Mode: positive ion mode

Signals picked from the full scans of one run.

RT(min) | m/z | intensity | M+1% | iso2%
14.93 | 702.544 | 7.2e1 | - | -
14.93 | 515.437 | 5.4e1 | - | -
14.93 | 670.625 | 4.9e1 | - | -
14.93 | 407.347 | 4.3e1 | - | -
14.93 | 581.473 | 4.1e1 | - | -
14.93 | 499.394 | 4.1e1 | - | -
14.93 | 513.514 | 3.9e1 | - | -
14.93 | 659.521 | 3.8e1 | - | -
14.93 | 484.390 | 1.3e2 | - | -
14.93 | 505.459 | 1.3e2 | - | -
14.93 | 424.388 | 1.2e2 | - | -
14.93 | 551.532 | 1.0e2 | - | -
14.93 | 600.547 | 9.7e1 | - | -
14.93 | 423.364 | 8.4e1 | - | -
14.93 | 489.425 | 8.3e1 | - | -
14.93 | 545.483 | 8.2e1 | - | -
14.93 | 503.438 | 7.7e1 | - | -
14.93 | 557.481 | 7.6e1 | - | -
14.93 | 458.378 | 5.0e1 | - | -
14.94 | 438.403 | 1.7e2 | - | -
14.94 | 590.562 | 1.4e2 | - | -
14.94 | 568.581 | 1.0e2 | - | -
14.94 | 455.435 | 1.0e2 | - | -
14.94 | 622.627 | 9.7e1 | - | -
14.94 | 498.506 | 9.5e1 | - | -
14.94 | 584.503 | 9.3e1 | - | -
14.94 | 658.508 | 9.1e1 | - | -
14.94 | 460.392 | 7.6e1 | - | -
14.94 | 461.384 | 6.5e1 | - | -
14.94 | 141.963 | 5.3e1 | - | -
14.95 | 462.409 | 1.2e2 | - | -
14.95 | 660.644 | 7.3e1 | - | -
14.95 | 605.582 | 7.1e1 | - | -
14.95 | 443.330 | 4.9e1 | - | -
14.96 | 410.367 | 1.2e2 | - | -
14.96 | 512.418 | 9.2e1 | - | -
14.96 | 412.397 | 6.2e1 | - | -
14.96 | 645.600 | 4.7e1 | - | -
14.96 | 555.459 | 4.6e1 | - | -
14.96 | 686.656 | 4.1e1 | - | -
